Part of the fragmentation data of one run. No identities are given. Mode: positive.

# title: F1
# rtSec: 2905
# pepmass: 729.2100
184.044	100
185.022	10
399.337	2
473.356	2
490.071	5
578.263	3
630.709	4
669.692	10
670.745	2
683.720	2
710.843	6
711.700	13
712.414	3

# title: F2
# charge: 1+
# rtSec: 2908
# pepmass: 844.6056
95.086	3
109.101	2
184.073	20
198.974	4
203.179	3
252.268	12
256.263	2
264.269	100
282.279	12
341.305	22
502.498	4
504.514	5
520.508	7
627.534	18

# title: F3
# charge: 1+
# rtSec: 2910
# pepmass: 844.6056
264.225	12
341.276	2
502.523	15
504.590	2
520.529	15
627.558	100
659.641	3

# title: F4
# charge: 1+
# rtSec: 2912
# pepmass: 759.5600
125.000	8
184.073	100
185.077	31
186.078	23
187.081	3

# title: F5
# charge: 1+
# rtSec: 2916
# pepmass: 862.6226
520.545	36
538.484	12
677.626	7
682.669	3
700.613	2
844.649	100

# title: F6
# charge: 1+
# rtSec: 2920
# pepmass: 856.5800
183.993	100
526.403	2
671.539	22
769.528	11
838.520	4

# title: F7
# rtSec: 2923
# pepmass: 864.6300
184.096	9
520.522	9
521.649	15
522.565	22
539.624	3
540.674	8
554.542	2
679.653	17
681.662	2
801.250	7
804.822	2
806.698	12
846.659	100
847.558	4

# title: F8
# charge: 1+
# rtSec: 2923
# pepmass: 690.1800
184.073	100
185.077	6
223.064	8
225.059	7
281.051	5
283.049	5
287.006	5
299.061	4
301.059	7
355.070	5
356.070	6
357.068	16
358.069	6
359.064	6

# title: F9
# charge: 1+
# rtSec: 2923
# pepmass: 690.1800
183.992	81
355.086	28
356.038	27
357.026	100
358.074	43
359.039	46
371.074	23
372.133	26
373.058	100
374.069	42
375.079	59
433.105	7
671.736	17
672.843	30

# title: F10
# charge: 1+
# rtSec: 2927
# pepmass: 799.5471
95.086	4
184.073	100
185.077	7
189.162	3
195.003	72
196.006	9
197.007	12
222.014	6
269.225	5
341.305	18
343.262	4
605.539	13
627.523	7
628.538	6

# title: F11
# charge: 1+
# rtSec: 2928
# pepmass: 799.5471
184.041	4
194.970	3
341.324	6
343.292	3
604.668	5
605.677	3
614.668	14
626.718	3
627.569	100
628.622	12
645.555	3
740.632	3
741.461	3
781.624	15

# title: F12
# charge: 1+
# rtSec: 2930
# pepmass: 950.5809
353.146	6
354.066	8
651.615	23
652.679	100
663.485	6
689.990	4
690.710	11
695.167	6
823.834	7
830.654	5
849.591	4
892.766	11
932.727	18
933.559	5

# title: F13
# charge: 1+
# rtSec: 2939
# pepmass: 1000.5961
415.234	15
556.389	11
631.772	17
644.657	9
768.808	10
806.534	11
902.809	9
920.539	11
924.195	23
930.954	10
950.992	15
965.951	17
968.910	10
982.797	100

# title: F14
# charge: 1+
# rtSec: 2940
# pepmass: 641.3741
195.001	100
341.321	9
355.352	59
537.769	6
560.680	7
565.448	6
578.521	27
581.583	6
583.434	10
595.613	9
596.611	10
622.591	10
623.549	43
624.505	28

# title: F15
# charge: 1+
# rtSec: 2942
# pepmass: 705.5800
125.000	3
184.073	100
185.077	25
186.078	10

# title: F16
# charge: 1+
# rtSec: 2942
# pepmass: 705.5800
184.048	100
185.034	30
186.049	12
687.603	14

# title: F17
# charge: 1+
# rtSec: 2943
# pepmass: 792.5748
183.984	100
184.807	6
605.680	4
606.729	8
607.624	35
620.678	3
623.655	2
650.954	2
651.608	47
729.648	3
733.518	4
760.649	10
774.556	14
775.656	3

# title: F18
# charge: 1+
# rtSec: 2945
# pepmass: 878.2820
144.912	6
146.873	6
173.807	7
184.073	100
251.004	6
285.010	9
287.033	8
299.062	9
300.156	6
355.070	41
359.028	12
369.774	8
429.094	9
701.571	7

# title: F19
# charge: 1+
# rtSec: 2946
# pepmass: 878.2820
223.114	6
266.991	10
281.043	27
297.106	6
341.131	10
355.102	100
371.128	31
429.119	21
445.219	30
503.104	36
519.150	12
577.067	15
815.187	59
819.687	5

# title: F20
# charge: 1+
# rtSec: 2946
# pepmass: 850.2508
266.909	5
280.979	13
297.085	5
341.017	6
355.047	63
371.057	19
429.051	16
445.089	22
503.122	14
519.164	7
577.042	14
593.151	3
813.799	7
815.110	100

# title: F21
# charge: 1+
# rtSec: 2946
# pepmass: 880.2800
281.024	36
282.977	15
355.162	71
356.068	55
357.065	54
372.191	20
373.109	25
429.110	19
431.161	25
446.191	19
447.117	23
505.173	22
579.271	17
817.148	100

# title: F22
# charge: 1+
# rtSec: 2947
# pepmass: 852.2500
281.117	6
355.053	21
356.042	14
357.024	19
371.163	7
372.175	5
373.123	7
429.181	7
431.080	7
447.112	9
505.144	7
579.167	6
793.522	6
817.080	100

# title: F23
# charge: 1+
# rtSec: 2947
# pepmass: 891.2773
521.870	20
607.310	19
617.633	29
627.517	30
628.673	41
631.602	30
705.732	24
706.619	18
830.632	21
832.784	30
855.718	33
872.609	66
873.680	100
881.577	21

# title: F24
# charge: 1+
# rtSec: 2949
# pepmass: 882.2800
184.134	15
281.138	13
355.097	37
356.145	38
357.076	68
358.142	21
359.174	17
372.182	14
447.219	15
505.208	23
506.197	14
507.228	27
579.147	14
819.246	100

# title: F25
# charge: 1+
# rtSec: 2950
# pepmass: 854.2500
184.007	11
355.062	15
355.984	14
357.039	22
357.995	12
359.073	11
373.058	8
431.144	11
447.123	10
505.135	9
507.104	8
581.069	8
818.572	32
819.213	100

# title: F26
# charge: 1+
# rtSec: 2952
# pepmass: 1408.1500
686.648	2
703.631	56
704.620	100
705.608	57
718.668	5
719.707	2
886.717	27
887.721	70
888.688	48
889.288	2

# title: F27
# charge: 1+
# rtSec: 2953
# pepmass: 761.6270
184.031	100
185.006	15
505.302	7
523.349	6
576.584	14
578.612	5
620.669	8
638.558	4
701.876	7
702.710	14
703.531	5
718.583	10
743.711	28
744.654	13

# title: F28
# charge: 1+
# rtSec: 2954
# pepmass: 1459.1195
703.594	50
717.618	3
756.573	77
770.616	9
939.651	100

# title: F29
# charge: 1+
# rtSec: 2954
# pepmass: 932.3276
287.017	13
301.067	5
569.492	6
627.655	100
683.750	4
703.672	38
793.040	4
830.888	8
858.120	6
869.788	8
873.503	7
886.911	8
914.496	12
915.255	5

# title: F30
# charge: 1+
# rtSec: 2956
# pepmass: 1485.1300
685.664	2
703.582	49
704.557	8
705.644	3
717.617	3
780.616	4
781.612	12
782.587	84
796.676	8
963.707	5
964.777	17
965.655	100
966.549	3

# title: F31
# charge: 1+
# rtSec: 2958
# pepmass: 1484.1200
685.714	2
703.607	46
704.684	36
717.917	2
780.585	64
781.608	65
782.518	3
794.730	6
795.589	6
963.666	65
964.686	100
1425.218	3

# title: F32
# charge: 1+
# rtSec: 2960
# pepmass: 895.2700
446.021	54
593.557	35
638.947	38
651.871	81
654.560	35
832.698	35
835.068	54
835.746	71
836.721	95
849.889	71
860.907	58
869.002	51
876.854	100
877.791	70

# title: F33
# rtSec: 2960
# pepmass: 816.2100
184.020	78
355.087	38
356.057	21
504.207	12
518.377	11
578.305	10
630.697	25
631.590	46
674.481	87
675.558	60
756.635	33
780.724	12
797.717	64
798.733	100

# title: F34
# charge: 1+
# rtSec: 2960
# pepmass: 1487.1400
98.984	4
125.000	10
184.073	100
185.077	10

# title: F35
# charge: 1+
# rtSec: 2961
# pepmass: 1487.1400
703.599	32
704.606	58
705.629	27
718.725	3
757.685	4
782.609	48
783.599	88
784.586	52
797.603	10
798.669	6
965.710	41
966.656	100
967.663	94
1428.246	3

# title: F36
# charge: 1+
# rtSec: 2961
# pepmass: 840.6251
184.010	33
184.886	2
653.604	4
654.648	6
655.595	100
657.557	3
780.797	3
781.544	7
782.599	91
821.692	3
822.722	10
823.654	2

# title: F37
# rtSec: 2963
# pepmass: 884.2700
184.026	41
258.063	24
355.212	20
356.183	27
357.064	59
358.096	35
359.138	32
432.080	28
627.741	54
699.666	29
783.628	48
821.242	100
865.782	26
866.739	58

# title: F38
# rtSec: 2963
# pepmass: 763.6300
184.055	51
185.023	9
562.583	5
577.647	14
578.544	100
621.910	8
622.630	46
623.634	9
666.494	6
704.662	7
705.597	9
727.622	4
745.737	36
746.564	6

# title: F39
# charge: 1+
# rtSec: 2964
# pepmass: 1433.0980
703.621	54
704.675	2
717.819	3
730.584	77
744.640	10
913.665	100
914.681	3
1081.546	6
1172.987	2

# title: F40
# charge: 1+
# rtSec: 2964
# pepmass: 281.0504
248.989	1
254.963	1
265.020	19
266.999	5
281.051	100

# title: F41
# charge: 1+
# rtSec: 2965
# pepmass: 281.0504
123.061	4
192.986	6
207.180	11
211.077	8
221.164	47
235.231	6
237.124	8
239.136	7
245.270	5
253.216	8
263.287	100
265.001	38
267.037	10
272.248	4

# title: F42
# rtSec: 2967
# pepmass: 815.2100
184.035	37
355.151	29
627.701	8
628.661	9
629.633	36
630.638	62
631.591	5
673.566	80
674.581	100
755.565	9
756.567	5
757.605	8
796.777	16
797.800	20

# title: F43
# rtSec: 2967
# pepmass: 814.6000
183.985	9
627.537	8
628.607	13
629.575	100
673.531	83
674.588	3
755.727	3
756.598	69
796.583	15
797.653	2

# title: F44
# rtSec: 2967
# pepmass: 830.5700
183.974	100
645.569	3
646.500	5
647.523	2
769.365	4
770.488	34
771.487	14
811.684	6
812.692	13

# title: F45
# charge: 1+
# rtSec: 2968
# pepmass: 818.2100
184.059	100
400.363	18
402.479	6
415.487	4
416.452	9
418.414	18
434.457	5
633.764	8
759.442	4
764.333	5
782.764	7
799.745	31
800.728	61
801.742	4

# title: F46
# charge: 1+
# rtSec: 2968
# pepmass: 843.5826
101.058	4
101.062	3
113.144	4
137.054	4
184.073	100
185.076	10
186.077	8
193.037	15
221.068	80
327.117	4
399.163	4
458.151	5
547.773	5

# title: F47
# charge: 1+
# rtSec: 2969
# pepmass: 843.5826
184.000	19
221.021	28
623.557	8
651.663	13
657.627	7
658.645	40
660.408	11
783.558	23
784.519	16
785.605	13
803.958	8
807.910	9
825.641	100
826.447	22

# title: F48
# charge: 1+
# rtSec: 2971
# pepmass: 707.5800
125.000	3
184.073	100
185.077	34
186.078	30
187.081	8

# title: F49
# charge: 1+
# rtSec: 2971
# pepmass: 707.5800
184.000	100
185.018	48
186.015	40
187.044	12
188.199	3
648.621	3
689.693	27

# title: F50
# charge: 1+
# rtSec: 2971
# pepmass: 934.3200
283.045	21
287.001	30
508.202	20
592.672	33
628.730	22
629.575	58
674.664	55
704.537	23
787.404	21
816.660	45
860.000	47
876.584	26
890.863	22
916.938	100

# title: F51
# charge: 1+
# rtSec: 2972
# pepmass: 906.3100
184.033	47
355.047	36
429.137	61
619.702	12
627.590	91
646.709	21
830.623	14
845.797	15
846.739	33
847.701	34
870.738	16
887.877	100
888.766	95
889.710	20

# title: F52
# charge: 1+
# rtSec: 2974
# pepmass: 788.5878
184.026	11
603.587	94
604.553	2
646.707	2
647.543	100
648.199	5
730.709	3
769.810	3
770.705	8

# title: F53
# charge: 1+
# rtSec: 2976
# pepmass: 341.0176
81.068	3
95.088	3
97.068	3
109.057	4
267.258	4
281.208	7
285.357	7
298.244	3
299.186	3
305.297	3
322.302	8
323.316	12
324.972	100
325.932	4

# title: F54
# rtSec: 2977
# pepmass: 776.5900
184.003	21
392.332	3
429.051	2
503.138	3
591.603	6
593.641	4
635.581	100
717.443	6
718.655	11
740.603	3
741.215	7
758.578	21

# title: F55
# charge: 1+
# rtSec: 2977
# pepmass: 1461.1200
686.662	4
703.621	33
704.621	50
705.681	26
731.639	6
756.631	37
757.612	70
758.579	52
770.627	4
771.602	8
772.613	5
939.688	38
940.677	100
941.662	82

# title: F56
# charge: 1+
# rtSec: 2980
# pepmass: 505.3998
104.107	5
149.045	24
151.041	6
184.073	100
185.077	13
264.840	5
271.720	4
283.047	6
283.908	4
301.058	11
346.973	10
383.230	5
404.205	7
417.035	7

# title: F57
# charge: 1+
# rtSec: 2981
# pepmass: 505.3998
184.032	34
221.177	8
281.115	41
282.071	17
283.030	53
343.104	10
417.165	36
445.388	15
446.381	21
447.243	11
460.423	25
470.439	8
486.523	9
487.431	100

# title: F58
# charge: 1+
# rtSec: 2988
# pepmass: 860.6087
95.086	3
104.107	4
109.100	3
120.966	14
135.117	3
184.073	100
185.077	13
186.077	10
207.998	47
262.051	12
372.933	3
603.529	6
653.546	7
675.527	17

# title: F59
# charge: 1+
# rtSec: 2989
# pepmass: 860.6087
258.048	23
603.571	47
653.567	16
674.993	10
675.658	100
759.619	23
762.695	10
773.571	33
778.687	12
800.674	14
801.736	14
824.616	12
842.634	86
843.784	11

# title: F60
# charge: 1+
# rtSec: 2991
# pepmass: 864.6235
184.058	15
549.597	7
623.549	8
625.390	6
679.577	77
723.674	39
801.628	16
804.717	22
805.674	18
806.653	73
819.699	9
828.829	9
846.673	100
847.737	14

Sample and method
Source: Mus musculus
Instrument: LTQ Orbitrap Velos
Study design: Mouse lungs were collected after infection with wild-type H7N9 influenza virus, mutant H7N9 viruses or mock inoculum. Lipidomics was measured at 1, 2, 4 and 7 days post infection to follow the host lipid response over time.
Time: 7 days
Method: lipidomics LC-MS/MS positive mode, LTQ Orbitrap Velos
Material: lung
Study: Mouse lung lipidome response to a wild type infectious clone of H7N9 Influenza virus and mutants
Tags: omics, lipidomics, H7N9
